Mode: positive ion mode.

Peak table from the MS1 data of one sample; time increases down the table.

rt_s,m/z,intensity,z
135,169.045,5.0e3,-
135,309.991,5.0e3,1
136,586.340,1.3e4,2
136,403.878,6.6e3,3
136,229.155,1.7e4,-
136,270.191,6.8e3,-
136,279.096,5.9e3,-
136,476.757,5.4e3,-
136,449.729,4.9e3,-
136,70.013,4.8e3,-
137,181.072,2.5e4,-
137,291.102,1.1e4,-
137,139.018,9.0e3,-
137,446.261,5.3e3,-
138,340.685,9.6e3,2
138,136.062,2.0e4,-
138,239.149,1.4e4,-
138,262.133,1.4e4,-
138,277.103,5.4e3,-
138,230.141,5.0e3,-
138,320.077,6.6e3,-
138,257.975,5.6e3,-
138,330.201,8.4e3,1
139,568.745,9.6e3,-
139,557.752,6.4e3,2
139,275.111,1.9e4,-
140,346.222,1.5e4,1
140,236.070,5.0e3,-
140,485.359,6.0e4,1
140,243.184,4.0e4,2
140,205.097,4.2e4,1
140,170.060,2.9e4,1
140,159.091,2.1e4,-
140,117.057,1.7e4,-
140,132.081,1.6e4,-
140,289.049,1.6e4,-
140,115.054,1.5e4,-
140,188.318,1.4e4,-
140,130.066,1.0e4,1
140,142.065,9.7e3,-
140,227.078,9.3e3,-
140,145.083,6.6e3,-
140,306.038,6.0e3,-
140,442.996,5.6e3,-
140,438.586,5.3e3,3
141,622.328,1.9e4,1
141,622.074,1.4e4,2
141,498.065,1.1e4,-
141,497.861,8.0e3,-
141,498.267,7.3e3,-
141,622.828,6.8e3,-
141,442.991,5.9e3,2
141,590.656,5.4e3,3
141,443.245,5.4e3,-
141,590.314,1.1e4,-
141,439.247,1.5e4,3
141,414.908,9.1e3,3
142,325.520,8.4e3,3
142,708.356,7.7e3,-
142,590.062,6.5e3,-
142,566.893,6.0e3,-
142,487.776,4.8e3,2
142,708.365,7.3e3,-
142,708.111,5.3e3,2
142,529.281,5.0e3,-
142,386.630,2.4e4,2
142,734.300,2.1e4,1
142,297.170,1.1e4,2
143,441.333,1.2e4,1
143,257.979,5.2e3,-
143,221.169,9.4e3,2
143,577.262,8.5e3,1
143,272.933,6.6e3,-
143,475.256,6.3e3,2
143,281.113,9.8e3,-
143,400.972,5.8e3,2
143,236.073,4.9e3,-
144,143.996,6.0e4,-
144,437.261,4.7e4,2
144,534.629,6.4e3,3
144,448.250,6.4e3,2
144,304.492,5.4e3,3
144,456.234,5.1e3,2
144,298.045,4.8e3,-
145,590.303,6.5e3,-
145,261.143,1.2e4,-
146,547.622,1.9e4,-
146,548.291,7.6e3,-
146,378.633,5.5e3,-
146,718.307,4.8e3,1
146,572.285,6.3e3,-
146,572.628,5.9e3,-
146,429.721,5.2e3,-
146,283.175,3.9e4,1
146,300.204,5.6e3,-
146,257.975,5.2e3,-
147,529.788,3.0e4,2
147,686.317,1.9e4,-
147,362.637,1.3e4,2
147,366.179,5.0e3,-
147,231.904,4.9e3,-
147,504.937,1.2e4,-
147,155.154,1.1e4,-
147,279.092,6.7e3,-
148,319.136,3.0e4,1
148,547.952,2.6e4,3
148,341.118,2.5e4,1
148,560.604,5.5e3,3
149,506.519,9.5e3,2
149,506.269,9.0e3,2
149,461.250,6.3e3,3
149,470.722,6.3e3,2
149,257.979,5.5e3,-
149,231.907,4.8e3,-
149,301.121,7.4e3,1
149,560.596,4.9e3,3
149,477.893,8.7e3,-
149,384.773,1.5e4,2
150,505.263,1.4e4,3
150,128.019,1.3e4,-
150,174.022,1.1e4,-
150,118.122,5.7e3,-
150,126.994,4.8e3,-
150,465.233,7.3e3,-
150,222.150,6.4e3,-
151,298.044,6.8e4,1
151,88.953,2.4e4,-
151,316.054,2.4e4,-
151,198.940,1.8e4,-
151,188.919,1.3e4,-
151,318.878,1.3e4,-
151,231.910,1.0e4,-
151,100.111,8.4e3,-
151,273.955,8.0e3,-
151,120.080,7.5e3,-
151,280.098,6.6e3,-
151,77.038,5.0e3,-
151,167.012,1.7e4,-
151,585.376,9.7e3,-
152,255.945,1.5e4,-
152,392.930,1.3e4,-
152,523.233,2.4e4,3
152,765.370,2.0e4,2
152,392.679,1.9e4,2
152,517.912,6.2e3,3
152,535.880,5.7e3,-
152,195.087,5.4e4,-
152,402.161,5.3e3,-
152,528.261,4.8e3,1
152,295.125,4.8e3,-
153,396.874,7.0e3,3
153,130.158,1.5e4,1
154,365.155,2.5e4,1
154,183.078,5.6e3,-
154,653.329,5.1e3,1
155,272.933,7.5e3,-
156,385.143,5.4e4,1
156,564.313,7.5e3,2
156,583.279,6.5e3,2
156,363.163,4.8e4,-
156,358.204,1.3e4,-
156,341.180,8.0e3,-
156,660.775,3.1e4,-
156,770.738,2.3e4,-
156,660.628,1.9e4,-
156,770.567,1.9e4,3
156,661.059,1.6e4,-
156,834.408,1.5e4,3
156,578.302,1.2e4,-
156,679.209,1.2e4,-
156,679.068,1.1e4,-
156,578.431,1.1e4,-
156,661.205,9.7e3,-
156,678.926,8.1e3,-
156,578.556,8.0e3,-
156,679.353,7.8e3,-
156,660.491,7.8e3,1
156,578.181,7.8e3,-
156,924.680,6.2e3,-
156,695.075,4.9e3,-
156,827.925,5.7e4,3
156,828.421,5.5e4,-
156,710.362,5.1e4,-
156,621.450,3.3e4,-
156,709.653,3.2e4,1
156,621.328,3.0e4,-
156,710.507,2.6e4,-
156,621.573,2.6e4,-
156,660.921,2.3e4,-
156,621.195,2.2e4,2
156,993.505,1.9e4,1
156,827.756,1.8e4,-
156,828.758,1.7e4,-
156,993.704,1.7e4,-
156,834.415,1.7e4,3
156,771.068,1.5e4,-
156,715.498,1.3e4,-
156,993.302,1.3e4,1
156,834.248,1.3e4,3
156,715.357,1.2e4,-
156,715.640,1.1e4,-
156,715.214,9.3e3,-
156,792.079,9.3e3,3
156,621.823,8.2e3,-
156,621.073,8.0e3,-
156,670.923,7.8e3,-
156,770.404,7.4e3,1
156,994.101,7.3e3,-
156,715.783,7.2e3,-
156,791.908,6.9e3,3
156,661.344,6.1e3,-
156,749.390,6.1e3,-
156,782.576,5.7e3,2
156,642.337,5.1e3,-
156,993.103,5.0e3,-
157,652.805,3.0e4,2
157,621.318,2.9e4,-
157,448.190,8.9e3,3
157,642.482,6.4e3,-
157,373.215,4.9e3,2
157,574.500,9.6e3,-
157,745.416,6.6e3,-
157,392.188,6.0e3,-
158,383.896,1.1e4,3
158,574.696,8.8e3,-
158,574.294,7.2e3,-
158,574.899,5.9e3,-
158,575.340,5.8e3,2
158,456.647,5.1e3,-
158,118.064,5.0e3,-
158,456.849,6.6e3,-
158,377.142,5.5e3,-
158,372.186,5.4e3,-
158,677.351,5.3e3,-
158,677.495,5.3e3,-
158,725.403,4.8e3,-
159,483.939,6.8e3,3
159,363.456,5.8e3,-
159,390.803,1.0e4,-
159,190.089,7.2e3,-
159,488.254,7.0e3,-
159,391.004,5.9e3,-
159,488.000,5.9e3,2
159,519.776,5.1e3,2
159,390.602,8.1e3,-
160,409.183,6.5e4,1
160,388.455,2.8e4,-
160,594.109,1.8e4,-
160,613.270,1.6e4,-
160,205.091,1.4e4,-
160,593.706,1.3e4,1
160,594.309,1.1e4,-
160,741.885,5.3e3,2
160,594.512,4.8e3,-
160,593.908,2.1e4,-
160,495.093,7.6e3,3
160,742.137,6.7e3,2
160,699.354,1.3e4,2
160,666.844,7.6e3,2
160,706.081,5.4e3,-
161,255.942,1.2e4,-
161,687.320,9.7e3,2
161,667.092,9.1e3,2
161,699.103,8.9e3,2
161,543.616,2.6e4,3
161,272.186,1.8e4,-
161,417.453,7.8e3,2
161,417.702,6.0e3,-
161,147.091,1.2e4,-
161,617.361,8.6e3,-
161,450.250,6.0e3,2
161,450.503,5.9e3,-
162,246.170,2.3e4,1
162,830.004,5.8e3,1
162,777.636,6.0e4,2
162,429.169,4.3e4,1
162,948.963,3.2e4,-
162,766.766,2.4e4,-
162,402.235,2.3e4,1
162,787.368,1.4e4,1
162,957.947,1.2e4,-
162,830.399,1.2e4,-
162,830.599,1.0e4,-
162,830.198,1.0e4,1
162,793.381,9.5e3,-
162,630.097,9.4e3,-
162,787.118,9.3e3,2
162,793.182,8.8e3,-
162,385.204,8.1e3,-
162,763.359,7.0e3,-
162,638.974,6.9e3,-
162,830.799,6.8e3,-
162,792.986,6.3e3,1
162,793.581,6.1e3,-
162,629.900,5.9e3,-
162,688.337,5.2e3,-
162,630.503,5.1e3,-
162,948.461,6.4e4,1
162,948.212,5.4e4,2
162,758.573,5.2e4,1
162,766.563,3.0e4,1
162,766.359,2.5e4,1
162,947.962,2.0e4,-
162,766.960,1.4e4,-
162,957.697,1.1e4,2
162,766.164,1.1e4,1
162,774.151,7.9e3,-
162,787.875,6.7e3,-
162,773.952,6.3e3,-
162,763.566,6.3e3,-
162,774.350,5.7e3,-
162,638.803,5.4e3,3
162,763.166,5.4e3,-
162,915.448,5.3e3,-
162,953.961,5.1e3,-
163,493.784,7.6e3,2
163,749.124,1.9e4,2
163,486.417,4.8e3,3
163,749.374,3.2e4,2
163,511.764,1.8e4,-
163,511.507,1.7e4,2
163,573.304,1.3e4,2
163,681.671,9.0e3,3
163,486.583,7.5e3,3
163,583.700,7.1e3,-
163,512.261,4.9e3,-
164,583.899,5.5e3,-
164,736.163,4.9e3,-
164,622.800,8.7e3,2
164,118.123,5.5e3,-
164,736.366,4.9e3,-
164,491.930,4.9e3,3
164,394.874,5.9e3,-
164,487.722,5.2e3,2
164,657.293,4.9e3,-
165,478.490,2.9e4,-
165,478.241,2.9e4,-
165,478.736,1.6e4,-
165,637.312,1.2e4,3
165,413.883,1.1e4,3
165,478.993,7.3e3,-
165,400.586,5.1e3,3
165,447.564,5.1e3,3
165,506.273,4.9e3,2
165,539.283,7.5e3,-
165,437.449,5.6e4,-
165,432.491,5.3e4,1
165,538.784,2.3e4,-
165,300.199,2.0e4,2
165,538.528,1.7e4,2
165,437.612,1.5e4,1
165,432.656,1.1e4,-
165,431.229,6.2e3,-
165,431.028,6.1e3,-
165,460.312,6.0e3,-
165,415.461,5.4e3,-
166,599.389,4.1e4,1
166,538.533,1.8e4,2
166,384.877,4.8e3,-
166,360.237,5.9e3,-
166,231.907,5.4e3,-
166,343.129,7.6e3,-
166,456.231,6.8e3,2
167,397.227,5.3e4,2
167,456.483,6.1e3,-
167,356.683,4.9e3,2
167,443.625,2.1e4,-
167,443.824,1.4e4,-
167,369.691,7.4e3,3
167,911.944,5.3e3,2
167,443.427,1.6e4,-
167,369.858,8.1e3,3
167,554.029,8.0e3,2
167,444.024,5.8e3,-
167,882.567,5.0e3,-
167,441.787,8.8e3,2
167,554.284,8.5e3,2
167,429.233,5.5e3,-
168,446.259,2.8e4,1
168,473.196,2.3e4,-
168,640.143,5.1e3,-
168,257.979,5.0e3,-
168,640.335,5.0e3,-
168,384.534,7.9e3,3
168,443.272,6.2e3,-
169,272.933,7.7e3,-
169,118.122,5.9e3,-
169,578.313,4.9e3,3
170,476.703,1.8e4,-
170,481.657,1.1e4,-
170,504.337,7.3e3,-
170,481.486,4.7e4,-
170,249.117,1.8e4,2
170,498.945,8.2e3,-
170,499.273,6.8e3,-
170,461.282,5.1e3,-
170,139.986,5.0e3,-
171,307.482,1.4e4,2
171,432.001,6.3e3,1
171,431.996,6.2e3,1
